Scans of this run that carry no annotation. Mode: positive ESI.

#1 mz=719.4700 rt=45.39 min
(102.048 233),(135.081 209),(184.075 1000),
(191.145 913),(192.148 819),(193.151 250),
(340.201 235),(453.101 265),(501.285 328)

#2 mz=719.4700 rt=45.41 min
(191.126 42),(192.098 33),(501.326 20),
(533.213 33),(534.275 24),(590.421 24),
(645.382 92),(646.409 252),(701.703 179),
(702.464 1000)

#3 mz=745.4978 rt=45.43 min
(191.035 663),(191.899 30),(219.101 124),
(269.176 26),(298.341 36),(325.198 86),
(406.419 33),(410.194 384),(448.419 29),
(452.272 72),(466.275 33),(517.406 35),
(532.116 425),(532.770 25),(555.360 41),
(588.353 388),(643.294 110),(644.393 1000),
(645.328 30),(660.272 54),(672.481 31),
(687.416 25),(689.369 24),(699.236 31),
(700.425 934),(701.386 26),(727.592 76),
(728.639 67)

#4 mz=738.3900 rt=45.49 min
(385.310 22),(454.401 62),(457.321 39),
(532.293 429),(547.226 24),(548.296 1000),
(549.326 37),(597.340 38),(621.520 29),
(626.147 64),(651.470 73),(681.429 33),
(682.339 898),(683.318 58),(693.673 25),
(719.890 36),(720.665 107),(721.463 34)

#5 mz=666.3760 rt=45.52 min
(215.145 26),(223.054 32),(271.208 63),
(279.117 79),(335.180 108),(433.158 45),
(453.128 66),(509.190 385),(565.254 155),
(621.316 1000)

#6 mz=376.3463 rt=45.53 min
(91.055 137),(147.022 177),(163.016 77),
(169.829 61),(175.019 77),(206.950 68),
(245.000 264),(264.051 153),(320.115 357),
(321.031 1000),(332.746 65),(358.349 62)

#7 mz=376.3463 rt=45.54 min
(151.112 35),(163.038 20),(223.181 122),
(279.193 23),(292.221 24),(293.194 20),
(319.206 120),(320.134 496),(321.127 1000),
(322.234 31),(331.354 24),(348.236 20),
(358.358 138),(359.368 601)

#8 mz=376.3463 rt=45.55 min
(127.099 37),(159.146 23),(213.065 26),
(231.123 25),(242.953 23),(245.007 66),
(264.207 25),(280.088 37),(307.156 71),
(312.234 20),(313.281 22),(316.329 47),
(319.178 129),(320.114 453),(321.036 1000),
(322.049 65),(330.282 60),(331.355 28),
(332.270 31),(340.176 36),(348.426 24),
(358.299 178),(359.316 452),(360.264 28)

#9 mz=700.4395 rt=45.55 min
(94.050 50),(158.009 41),(193.920 42),
(202.778 43),(237.761 44),(264.096 125),
(276.136 48),(280.688 52),(281.763 42),
(359.078 40),(372.460 45),(409.696 47),
(482.268 228),(509.970 47),(562.192 48),
(606.975 48),(700.437 1000)

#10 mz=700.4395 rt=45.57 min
(264.114 161),(313.114 156),(364.318 88),
(399.341 136),(416.244 66),(417.300 79),
(433.292 176),(438.295 93),(455.446 70),
(456.496 74),(482.320 1000),(489.380 92),
(512.545 78),(588.278 97),(613.671 137),
(618.504 68),(629.414 73),(630.283 90),
(637.622 168),(641.676 73),(642.675 105),
(644.547 329),(655.593 73),(656.645 80),
(665.631 107),(682.715 627),(683.526 637),
(688.865 257)

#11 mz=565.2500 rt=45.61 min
(215.126 35),(241.188 38),(271.198 108),
(279.139 64),(281.341 49),(282.300 28),
(309.345 55),(335.189 171),(453.138 78),
(509.238 1000),(510.017 25),(547.581 22)

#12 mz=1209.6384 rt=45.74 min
(739.957 23),(772.057 26),(793.390 21),
(928.656 51),(930.825 29),(950.308 34),
(967.384 23),(968.362 67),(1006.419 45),
(1024.432 507),(1062.617 275),(1078.652 32),
(1079.982 170),(1080.612 1000),(1081.842 42),
(1130.726 25),(1136.479 288),(1165.308 24),
(1191.836 47)

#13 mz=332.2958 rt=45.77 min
(109.017 118),(120.081 172),(121.123 111),
(177.199 189),(178.188 216),(189.169 121),
(201.024 87),(203.235 137),(204.185 209),
(212.183 164),(233.283 97),(234.188 186),
(254.161 325),(257.107 104),(262.274 218),
(272.229 119),(273.109 133),(287.283 319),
(288.251 132),(290.301 1000),(291.190 135),
(297.332 670),(300.007 147),(302.117 82),
(314.239 560),(315.221 331),(329.111 164),
(330.092 209)

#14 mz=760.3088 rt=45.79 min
(184.075 259),(314.309 879),(508.026 34),
(760.310 1000)

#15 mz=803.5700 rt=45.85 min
(203.184 73),(204.141 40),(219.129 1000),
(220.103 830),(221.120 285),(413.298 194),
(449.098 22),(561.366 55),(562.410 34),
(674.453 21),(729.580 70),(730.575 120),
(768.676 36),(784.793 46),(785.935 284),
(786.582 358)

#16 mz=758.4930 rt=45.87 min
(184.064 847),(281.114 288),(294.297 96),
(312.361 248),(373.845 71),(429.182 209),
(447.478 123),(475.784 173),(503.082 329),
(519.573 110),(520.190 1000),(521.173 134),
(540.460 116),(576.181 65),(590.223 119),
(604.225 67),(618.088 193),(632.193 314),
(639.473 192),(646.314 246),(660.350 240),
(674.337 247),(688.422 164),(695.412 156),
(702.440 685),(723.549 172),(740.792 283),
(741.558 207)

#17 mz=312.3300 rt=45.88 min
(109.133 22),(111.022 23),(123.113 24),
(129.109 23),(137.149 23),(150.100 24),
(151.180 27),(153.164 21),(157.130 23),
(179.167 20),(200.233 26),(213.234 27),
(214.148 28),(227.204 22),(239.190 28),
(240.226 114),(255.303 22),(256.249 49),
(257.223 22),(258.306 55),(276.268 231),
(277.270 415),(294.269 440),(295.262 1000)

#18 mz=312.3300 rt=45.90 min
(96.124 24),(123.154 31),(150.177 32),
(151.113 24),(171.200 23),(199.219 31),
(213.156 26),(214.261 27),(220.236 21),
(227.240 26),(228.208 23),(239.302 46),
(241.269 29),(256.210 45),(258.259 54),
(275.289 60),(276.260 164),(277.290 482),
(294.284 325),(295.295 1000)

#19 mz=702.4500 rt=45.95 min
(184.098 140),(255.238 161),(313.322 101),
(364.291 587),(390.351 455),(418.238 266),
(420.234 182),(447.276 103),(449.253 123),
(451.319 220),(482.573 142),(483.458 376),
(484.300 144),(590.170 257),(632.277 166),
(640.973 108),(644.581 554),(646.418 467),
(647.541 168),(657.298 171),(658.463 152),
(660.536 276),(667.752 219),(678.079 164),
(684.435 1000),(685.638 924),(691.210 101),
(693.903 171)

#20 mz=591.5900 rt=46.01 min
(219.267 24),(237.230 39),(247.251 26),
(255.182 80),(265.300 58),(282.271 751),
(283.251 32),(293.306 35),(307.296 88),
(309.348 42),(310.321 1000),(531.453 30),
(535.264 55),(546.393 31),(555.577 33),
(556.419 45),(573.564 387),(574.595 124)

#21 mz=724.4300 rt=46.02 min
(191.145 21),(192.148 17),(213.127 155),
(214.131 109),(215.134 23),(532.284 85),
(533.287 289),(534.289 309),(724.428 1000)

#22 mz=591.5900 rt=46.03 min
(219.154 22),(237.194 32),(247.187 37),
(255.174 56),(265.224 62),(275.337 36),
(282.241 794),(283.195 28),(293.282 30),
(307.273 125),(310.308 1000),(311.363 23),
(321.214 23),(397.260 22),(449.088 23),
(451.479 22),(535.291 51),(555.564 20),
(556.426 53),(573.551 439),(574.544 163)

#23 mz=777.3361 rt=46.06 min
(363.971 79),(390.422 152),(391.407 84),
(493.480 76),(508.332 165),(536.447 125),
(572.578 80),(578.535 64),(588.498 58),
(592.526 207),(602.478 130),(610.468 63),
(643.429 204),(647.705 174),(648.365 548),
(686.601 127),(702.658 83),(703.584 61),
(704.600 287),(713.717 76),(714.583 219),
(717.783 169),(720.930 118),(721.669 172),
(745.558 148),(749.355 101),(759.473 996),
(760.526 1000)

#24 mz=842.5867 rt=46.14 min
(336.926 56),(369.243 57),(439.460 53),
(467.499 43),(523.499 72),(538.550 57),
(558.353 98),(568.542 54),(585.508 76),
(586.615 44),(587.601 51),(604.491 42),
(613.921 52),(624.529 95),(656.855 52),
(657.588 42),(693.555 61),(722.515 1000),
(750.985 58),(786.756 84),(787.574 77),
(798.557 43),(807.648 71),(824.925 106),
(825.635 186),(826.422 100),(827.246 78),
(827.994 69)

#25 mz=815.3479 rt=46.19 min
(116.969 266),(184.075 363),(185.078 25),
(195.038 1000),(219.176 71),(231.289 21),
(316.665 25),(482.087 22),(633.273 23),
(653.985 23),(728.731 20),(737.265 24)

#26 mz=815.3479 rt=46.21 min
(184.141 53),(194.939 1000),(219.238 66),
(530.541 26),(556.316 107),(573.679 24),
(574.302 31),(596.401 34),(597.518 53),
(621.493 23),(629.725 25),(630.592 100),
(645.459 26),(759.635 48),(770.602 23),
(779.772 22),(797.390 78),(798.292 37)

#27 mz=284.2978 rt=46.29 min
(94.953 15),(102.139 86),(109.027 12),
(110.150 14),(114.150 27),(135.105 39),
(136.178 11),(137.074 36),(151.148 16),
(163.185 15),(201.061 23),(241.205 14),
(249.312 109),(267.302 540),(268.043 29),
(284.300 1000)

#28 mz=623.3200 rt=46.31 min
(238.999 62),(244.975 40),(272.172 55),
(273.198 42),(279.120 45),(280.123 40),
(295.202 67),(296.169 60),(321.014 73),
(336.224 49),(337.154 40),(351.174 59),
(352.186 68),(361.110 92),(377.105 124),
(378.092 107),(417.178 586),(433.181 667),
(434.179 1000),(435.171 224),(453.194 48),
(454.146 90),(509.194 77),(510.220 224),
(511.236 201),(565.374 41),(566.310 363),
(567.289 408)

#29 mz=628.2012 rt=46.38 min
(91.879 94),(123.958 104),(342.189 133),
(344.197 1000),(353.200 130),(360.675 92),
(362.207 560),(363.209 115),(386.210 99),
(391.208 141),(447.270 361),(452.980 226)

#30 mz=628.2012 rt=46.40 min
(223.063 339),(341.412 648),(342.386 182),
(343.225 132),(344.159 1000),(345.277 92),
(353.242 100),(355.347 245),(371.076 876),
(373.236 109),(383.416 95),(389.109 141),
(395.282 91),(408.090 89),(412.210 87),
(422.101 109),(445.258 366),(447.499 172),
(464.387 127),(571.327 137),(572.348 290),
(581.429 93),(593.223 342),(607.452 148),
(609.621 294),(610.596 827),(611.484 632),
(619.991 88)

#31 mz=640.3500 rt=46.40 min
(98.080 68),(143.996 52),(168.064 60),
(177.217 49),(177.224 51),(198.017 56),
(199.022 50),(298.190 52),(304.987 58),
(311.298 203),(312.301 382),(331.134 205),
(332.136 174),(370.193 58),(388.201 91),
(394.094 132),(395.097 113),(396.104 100),
(432.499 62),(433.157 146),(434.161 205),
(527.188 167),(528.197 283),(566.748 58),
(570.560 55),(583.253 200),(584.258 1000),
(634.428 54)

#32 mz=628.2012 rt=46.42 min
(223.074 298),(297.182 98),(341.392 731),
(342.298 150),(344.171 872),(355.151 301),
(371.121 1000),(373.237 152),(383.253 123),
(429.123 143),(439.376 99),(444.978 296),
(447.306 159),(459.359 106),(484.808 119),
(565.576 156),(568.246 144),(571.412 127),
(572.296 212),(583.273 190),(591.442 172),
(593.026 331),(593.694 117),(606.857 99),
(609.653 235),(610.547 690),(611.442 829),
(619.735 100)

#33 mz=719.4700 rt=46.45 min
(101.137 54),(135.082 127),(184.075 133),
(187.988 52),(191.145 1000),(192.148 782),
(193.151 163),(256.911 44),(340.880 50),
(342.829 56),(562.445 58),(604.652 47),
(642.160 43),(661.745 47)

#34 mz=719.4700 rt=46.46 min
(191.112 49),(192.030 37),(533.338 39),
(534.292 33),(590.400 33),(645.377 71),
(646.388 248),(701.405 113),(702.438 1000),
(703.130 21)

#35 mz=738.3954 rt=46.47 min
(229.130 23),(532.381 33),(548.224 1000),
(597.589 29),(682.403 118),(695.401 39),
(720.547 35)

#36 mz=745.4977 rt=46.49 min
(163.124 29),(184.136 32),(191.125 624),
(219.221 267),(269.193 53),(325.292 62),
(410.182 288),(452.259 34),(464.249 21),
(466.276 25),(494.323 30),(508.325 85),
(531.579 52),(532.233 406),(587.477 20),
(588.405 388),(604.676 91),(616.328 118),
(643.123 42),(644.374 862),(656.572 21),
(672.518 50),(682.487 25),(689.550 52),
(700.423 1000),(726.950 38),(727.689 67),
(728.463 91)

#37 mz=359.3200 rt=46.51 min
(177.200 35),(193.226 26),(275.277 32),
(303.238 45),(323.728 20),(341.285 1000),
(342.104 41)

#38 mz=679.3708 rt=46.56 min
(292.330 261),(311.369 298),(312.343 269),
(321.286 279),(342.076 179),(440.485 569),
(441.326 173),(451.403 542),(452.336 482),
(457.287 172),(473.132 318),(477.584 90),
(483.676 466),(493.093 181),(533.482 478),
(549.349 193),(569.541 170),(623.430 919),
(626.187 281),(646.652 364),(660.518 370),
(661.621 1000),(662.641 499)

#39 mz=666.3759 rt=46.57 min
(215.145 32),(223.054 39),(271.208 71),
(279.117 104),(335.180 103),(433.159 68),
(453.127 85),(509.190 426),(565.254 142),
(621.317 1000)

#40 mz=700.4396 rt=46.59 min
(311.314 153),(341.263 95),(364.374 174),
(372.115 93),(427.452 84),(446.384 175),
(464.351 87),(482.214 365),(484.362 95),
(491.224 169),(510.359 87),(523.520 101),
(550.378 91),(558.624 82),(581.640 139),
(583.431 174),(585.571 99),(588.184 186),
(595.727 81),(613.611 111),(625.368 159),
(637.436 188),(641.395 151),(644.436 1000),
(656.524 172),(682.812 979),(683.700 646),
(692.084 149)

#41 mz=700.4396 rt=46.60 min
(284.219 96),(296.170 91),(297.138 78),
(318.922 92),(364.337 211),(391.058 110),
(415.319 138),(416.120 89),(429.348 117),
(453.270 96),(482.462 445),(483.407 139),
(510.204 100),(562.627 132),(587.506 199),
(588.424 189),(592.301 87),(613.647 156),
(626.430 156),(637.674 85),(643.463 79),
(644.531 382),(653.612 88),(655.405 175),
(657.492 78),(682.620 1000),(683.422 678),
(691.764 140)

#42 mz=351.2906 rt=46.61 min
(123.076 68),(125.159 56),(141.165 36),
(151.166 47),(165.166 59),(193.101 28),
(207.205 32),(219.207 39),(221.263 31),
(239.189 69),(255.182 64),(267.233 43),
(279.211 29),(289.307 28),(291.316 31),
(294.272 37),(295.242 81),(307.297 43),
(309.332 43),(315.304 233),(316.366 62),
(322.292 55),(323.393 104),(333.344 1000),
(334.375 255),(342.421 109),(343.129 35),
(345.199 38)

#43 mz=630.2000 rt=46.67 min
(209.257 251),(223.121 367),(225.114 218),
(283.181 241),(344.233 294),(346.331 443),
(355.173 256),(357.166 365),(371.153 993),
(372.189 370),(373.203 1000),(377.304 228),
(393.440 240),(440.386 219),(445.238 511),
(447.183 639),(468.251 840),(495.565 219),
(525.479 279),(549.413 259),(567.513 902),
(588.560 372),(595.156 890),(595.774 256),
(611.744 537),(612.586 969),(613.648 540),
(621.784 262)

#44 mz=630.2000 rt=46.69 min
(223.133 245),(334.228 102),(345.268 194),
(346.337 228),(348.163 120),(355.242 196),
(357.036 269),(371.227 467),(373.154 1000),
(376.315 138),(389.382 99),(390.710 184),
(446.957 299),(468.363 200),(534.763 117),
(552.067 150),(555.276 216),(567.456 643),
(573.549 136),(574.615 173),(584.741 132),
(585.583 177),(595.090 466),(611.538 379),
(612.645 800),(613.798 318),(615.715 107),
(622.119 115)

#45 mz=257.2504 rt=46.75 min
(81.117 96),(85.079 413),(97.016 143),
(101.057 148),(103.028 1000),(111.101 130),
(115.065 90),(117.058 521),(125.125 195),
(131.065 267),(135.062 153),(139.064 231),
(145.072 263),(149.108 219),(153.196 178),
(159.116 407),(163.193 313),(167.167 143),
(173.098 565),(177.097 210),(181.081 215),
(187.136 692),(191.175 90),(195.105 170),
(201.244 478),(215.159 308),(219.269 133),
(237.259 217)

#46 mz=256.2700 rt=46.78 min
(58.079 80),(88.119 217),(100.080 47),
(112.033 76),(116.103 268),(154.085 50),
(160.194 80),(164.204 47),(170.091 106),
(172.020 68),(177.130 64),(180.184 77),
(181.211 63),(185.193 91),(186.227 74),
(188.113 114),(192.142 197),(196.220 108),
(200.242 235),(201.112 61),(213.149 66),
(238.288 1000),(239.088 154),(252.037 116)

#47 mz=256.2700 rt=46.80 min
(102.073 146),(116.126 80),(131.055 26),
(137.116 43),(158.129 60),(172.221 71),
(181.090 50),(184.169 56),(196.207 156),
(200.114 43),(221.211 110),(228.105 93),
(238.263 1000),(239.120 100)

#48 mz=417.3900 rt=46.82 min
(147.043 48),(165.095 46),(211.116 45),
(229.001 35),(279.219 44),(305.051 110),
(331.173 21),(335.322 37),(361.129 1000),
(362.087 33),(372.443 104),(387.216 72),
(400.449 47),(401.445 149)

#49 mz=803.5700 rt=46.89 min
(182.218 23),(203.205 61),(204.142 43),
(219.167 1000),(220.186 680),(221.171 203),
(413.374 26),(561.557 44),(562.455 31),
(594.632 47),(618.263 38),(646.382 47),
(729.648 75),(730.531 158),(743.709 24),
(758.926 27),(784.912 68),(785.955 215),
(786.638 367),(803.559 49)

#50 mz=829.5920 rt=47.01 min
(203.239 73),(219.144 1000),(269.226 21),
(283.215 21),(309.309 45),(440.368 24),
(451.511 26),(544.375 35),(545.401 82),
(570.805 31),(572.692 23),(573.558 76),
(637.502 34),(683.685 22),(709.695 30),
(728.407 43),(757.346 26),(769.358 22),
(772.394 28),(773.498 81),(777.734 40),
(784.556 77),(809.319 62),(811.711 92),
(812.615 46),(829.598 104)

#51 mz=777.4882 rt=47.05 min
(219.221 146),(309.152 125),(375.446 143),
(385.261 120),(447.386 132),(480.254 1000),
(481.353 133),(486.344 146),(558.611 139),
(571.563 259),(621.627 118),(623.644 129),
(639.166 125),(648.507 529),(676.689 143),
(697.862 140),(699.828 130),(704.569 250),
(714.612 585),(717.775 126),(721.453 618),
(731.230 260),(744.644 138),(745.567 309),
(759.104 361),(759.905 273),(760.525 674),
(769.514 143)

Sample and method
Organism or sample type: Mus musculus
Acquired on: LTQ Orbitrap Velos
Preparation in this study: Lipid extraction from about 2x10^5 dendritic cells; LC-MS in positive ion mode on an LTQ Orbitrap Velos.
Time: 0 h
Treatment: untreated
Material: dendritic cells
Method: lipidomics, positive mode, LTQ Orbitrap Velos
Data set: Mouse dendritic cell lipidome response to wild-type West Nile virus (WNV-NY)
